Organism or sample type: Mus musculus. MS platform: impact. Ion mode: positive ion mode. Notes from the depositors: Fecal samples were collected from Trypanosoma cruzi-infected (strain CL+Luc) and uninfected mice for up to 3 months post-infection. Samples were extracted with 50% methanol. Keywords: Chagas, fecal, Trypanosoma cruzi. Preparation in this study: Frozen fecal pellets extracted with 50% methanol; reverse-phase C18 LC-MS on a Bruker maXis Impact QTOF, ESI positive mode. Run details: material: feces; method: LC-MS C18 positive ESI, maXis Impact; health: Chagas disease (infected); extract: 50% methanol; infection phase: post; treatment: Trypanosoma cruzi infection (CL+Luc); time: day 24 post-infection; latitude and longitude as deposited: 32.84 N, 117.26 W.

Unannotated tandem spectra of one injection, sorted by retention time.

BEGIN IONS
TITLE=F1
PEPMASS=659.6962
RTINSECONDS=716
453.2951 6
497.3229 4
526.3449 5
569.3754 6
655.9355 5
656.1909 25
656.4391 28
656.6894 10
656.9420 7
659.6954 100
END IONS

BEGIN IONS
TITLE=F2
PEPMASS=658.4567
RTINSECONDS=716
117.0971 14
380.2510 10
424.2761 10
439.2865 10
446.2867 9
655.9399 72
656.1898 100
656.4402 83
656.6904 41
656.9461 22
END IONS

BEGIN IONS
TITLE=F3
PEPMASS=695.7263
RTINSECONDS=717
681.4545 10
681.7126 16
681.9621 11
692.4619 54
692.7140 100
692.9644 80
693.2170 50
693.4677 19
693.7249 10
695.7247 47
END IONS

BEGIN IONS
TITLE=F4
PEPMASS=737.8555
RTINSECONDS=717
117.0969 100
380.2507 56
389.2527 68
409.2702 69
438.2915 77
447.2942 68
467.3105 70
496.3322 67
505.3345 74
563.3763 71
END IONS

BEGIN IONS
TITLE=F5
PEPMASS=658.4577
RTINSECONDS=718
117.0976 19
395.2532 15
431.2854 15
496.3297 16
540.3595 14
655.9406 67
656.1926 100
656.4418 63
656.6945 27
656.9454 36
END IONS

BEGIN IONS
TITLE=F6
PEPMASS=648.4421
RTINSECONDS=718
447.2964 9
467.3154 9
496.3318 9
644.9346 52
645.1840 60
645.4381 89
645.6895 40
645.9395 19
646.4368 12
648.4415 100
END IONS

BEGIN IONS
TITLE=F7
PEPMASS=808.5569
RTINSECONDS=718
99.0875 3
175.1394 3
438.2909 4
446.2892 6
475.3111 5
504.3337 4
533.3483 3
759.5214 3
759.8632 6
808.5572 100
END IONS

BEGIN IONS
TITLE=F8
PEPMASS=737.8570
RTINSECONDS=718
117.0967 83
175.1378 71
409.2715 75
438.2913 74
447.2957 95
467.3128 100
496.3332 74
505.3367 88
525.3545 77
621.4205 69
END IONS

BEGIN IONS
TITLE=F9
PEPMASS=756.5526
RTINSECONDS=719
117.0972 93
402.2620 74
431.2829 88
438.2916 92
447.2945 66
460.3056 91
467.3134 100
489.3232 85
496.3325 90
518.3458 71
END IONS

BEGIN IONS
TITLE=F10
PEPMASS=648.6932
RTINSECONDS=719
496.3351 8
525.3574 7
644.9383 9
645.1899 52
645.4393 44
645.6874 25
645.9409 14
646.4313 9
646.9307 10
648.6927 100
END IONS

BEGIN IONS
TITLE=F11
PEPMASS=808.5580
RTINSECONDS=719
117.0971 5
175.1392 4
417.2693 5
438.2924 5
467.3117 4
504.3342 4
737.5063 4
759.5241 4
759.8541 5
808.5582 100
END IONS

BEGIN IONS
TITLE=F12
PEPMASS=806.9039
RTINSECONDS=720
117.0969 100
417.2678 75
438.2912 69
446.2900 84
475.3092 89
533.3536 83
562.3728 76
563.3729 75
737.5043 81
759.8613 90
END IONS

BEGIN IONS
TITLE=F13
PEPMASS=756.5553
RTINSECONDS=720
117.0978 94
409.2713 97
431.2838 90
438.2929 96
460.3060 90
467.3126 81
489.3257 100
496.3332 73
518.3457 74
737.5020 86
END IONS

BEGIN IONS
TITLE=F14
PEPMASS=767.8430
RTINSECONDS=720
744.8497 85
745.1844 98
745.5184 65
745.8528 36
746.1895 17
764.1953 60
764.5298 100
764.8652 71
765.2001 31
765.5281 20
END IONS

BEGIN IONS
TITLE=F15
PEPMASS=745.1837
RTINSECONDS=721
409.2709 7
438.2912 8
447.2959 6
467.3127 8
496.3330 7
525.3549 6
621.4197 5
679.4623 6
737.5051 7
745.1833 100
END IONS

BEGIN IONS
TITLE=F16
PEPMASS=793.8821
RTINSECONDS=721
117.0979 5
409.2720 5
453.2961 4
467.3155 6
511.3403 5
540.3588 4
744.8477 11
745.1838 14
745.5176 11
793.8827 100
END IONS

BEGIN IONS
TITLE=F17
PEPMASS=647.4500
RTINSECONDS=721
117.0969 17
389.2560 13
447.2923 12
489.3290 13
496.3290 14
554.3755 11
644.9344 63
645.1865 100
645.4363 64
645.6869 46
END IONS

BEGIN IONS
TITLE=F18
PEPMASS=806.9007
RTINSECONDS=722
117.0967 100
175.1373 77
417.2686 70
475.3112 86
505.3397 78
563.3763 74
591.3949 83
679.4592 74
737.5054 70
759.8557 73
END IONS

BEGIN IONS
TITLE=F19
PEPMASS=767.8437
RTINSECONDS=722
744.8493 81
745.1816 79
745.5182 55
745.8528 25
746.1878 12
764.1951 61
764.5314 100
764.8660 81
765.2001 37
765.5312 20
END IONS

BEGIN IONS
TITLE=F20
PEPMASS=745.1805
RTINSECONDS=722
409.2689 7
438.2903 8
447.2951 6
467.3114 8
496.3319 8
525.3520 7
621.4188 5
679.4604 6
737.5018 7
745.1810 100
END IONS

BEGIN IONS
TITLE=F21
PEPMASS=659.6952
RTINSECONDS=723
117.0984 4
409.2693 4
417.2635 4
438.2870 5
467.3075 5
475.3120 4
496.3328 4
525.3525 5
656.4357 5
659.6948 100
END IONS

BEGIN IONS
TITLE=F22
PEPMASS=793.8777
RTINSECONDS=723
117.0966 6
409.2700 6
424.2752 5
438.2889 7
453.2949 6
525.3530 5
744.8466 11
745.1818 12
745.5148 8
793.8791 100
END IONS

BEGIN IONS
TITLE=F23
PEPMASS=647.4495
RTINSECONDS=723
389.2547 19
447.2957 24
467.3117 32
496.8325 22
525.3509 33
576.3802 20
644.9302 65
645.1818 100
645.4352 65
645.6868 40
END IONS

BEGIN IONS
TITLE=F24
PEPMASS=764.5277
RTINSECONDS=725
409.2665 12
438.2908 11
467.3102 13
496.3316 11
744.8462 63
745.1813 64
745.5137 42
745.8499 16
760.8582 23
764.5273 100
END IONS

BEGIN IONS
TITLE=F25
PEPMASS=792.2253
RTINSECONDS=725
117.0968 84
424.2719 50
438.2909 60
453.2964 50
467.3110 56
482.3170 57
737.4992 50
744.8437 100
745.1788 92
745.5118 53
END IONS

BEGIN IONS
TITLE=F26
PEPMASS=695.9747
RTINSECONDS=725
526.3440 10
681.4490 17
681.7064 12
681.9617 11
692.4590 44
692.7134 75
692.9669 67
693.2177 31
693.4692 14
695.9714 100
END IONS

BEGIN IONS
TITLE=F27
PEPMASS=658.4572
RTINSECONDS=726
117.0969 94
380.2480 66
389.2527 88
438.2905 97
447.2921 86
467.3085 100
496.3338 80
525.3535 77
554.3775 74
583.3994 80
END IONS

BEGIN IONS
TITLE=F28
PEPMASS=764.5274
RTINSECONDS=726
409.2714 10
438.2900 10
467.3122 12
496.3333 14
744.8474 43
745.1812 52
745.5167 36
745.8519 16
760.8640 17
764.5298 100
END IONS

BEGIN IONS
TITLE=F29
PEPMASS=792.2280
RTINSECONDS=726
117.0967 100
175.1389 69
409.2721 71
447.2974 80
453.2956 69
482.3176 71
511.3354 71
540.3599 68
744.8458 69
745.1797 75
END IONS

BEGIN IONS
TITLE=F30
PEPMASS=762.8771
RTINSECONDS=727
525.3523 6
737.5016 6
744.8466 20
745.1827 18
745.5192 12
759.5225 74
759.8576 100
760.1921 68
760.5276 37
760.8616 15
END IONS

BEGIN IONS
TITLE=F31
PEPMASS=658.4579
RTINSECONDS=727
117.0972 91
175.1385 63
409.2698 98
438.2895 67
467.3154 100
496.3326 83
525.3541 95
554.3747 70
583.3910 74
621.4204 64
END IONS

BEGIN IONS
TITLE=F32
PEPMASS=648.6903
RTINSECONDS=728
380.2513 4
409.2710 5
431.2827 6
438.2932 5
460.2995 4
467.3128 6
490.3159 4
496.3357 5
525.3541 6
648.6899 100
END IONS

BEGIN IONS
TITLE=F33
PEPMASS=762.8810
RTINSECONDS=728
117.0982 8
496.3340 9
744.8492 18
745.1821 20
745.5175 12
759.5249 75
759.8582 100
760.1946 73
760.5261 34
760.8629 16
END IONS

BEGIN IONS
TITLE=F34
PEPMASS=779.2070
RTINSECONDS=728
175.1391 8
409.2726 6
431.2826 7
438.2923 6
447.2960 6
460.3038 8
467.3120 7
489.3226 6
518.3477 6
779.2051 100
END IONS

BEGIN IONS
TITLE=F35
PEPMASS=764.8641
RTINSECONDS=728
409.2704 15
438.2908 18
467.3135 17
496.3324 15
525.3525 14
744.8499 39
745.1812 49
745.5190 31
745.8486 12
764.8642 100
END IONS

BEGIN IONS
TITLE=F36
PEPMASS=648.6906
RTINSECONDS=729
117.0972 5
409.2718 6
438.2912 4
447.2980 4
467.3131 4
496.3308 7
525.3543 5
554.3728 5
583.3983 4
648.6915 100
END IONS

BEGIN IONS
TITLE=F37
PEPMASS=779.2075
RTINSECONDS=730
117.0969 8
402.2624 5
409.2695 6
431.2839 6
438.2903 6
460.3083 5
467.3132 6
489.3276 8
525.3530 5
779.2074 100
END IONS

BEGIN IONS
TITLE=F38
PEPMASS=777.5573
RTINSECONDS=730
117.0980 100
175.1384 82
409.2694 71
447.2946 84
460.3040 70
467.3123 82
496.3332 83
737.5047 69
774.5320 86
774.8693 74
END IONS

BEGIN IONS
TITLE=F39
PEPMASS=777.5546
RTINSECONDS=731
117.0975 100
175.1392 60
409.2719 66
433.2780 62
460.3072 56
467.3109 75
489.3223 70
547.3670 62
621.4178 56
723.4862 58
END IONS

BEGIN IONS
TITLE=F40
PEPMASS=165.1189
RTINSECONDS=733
66.0404 6
107.0668 100
120.0849 4
124.0935 55
148.0936 14
163.1028 4
END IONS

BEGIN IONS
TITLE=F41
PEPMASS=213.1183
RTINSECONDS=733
173.0992 17
213.1175 100
END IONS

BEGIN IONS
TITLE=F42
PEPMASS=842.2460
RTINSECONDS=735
99.0861 14
117.0979 19
175.1386 10
380.2515 14
467.3094 10
496.3222 14
496.8355 15
621.4191 16
795.5519 10
842.2490 100
END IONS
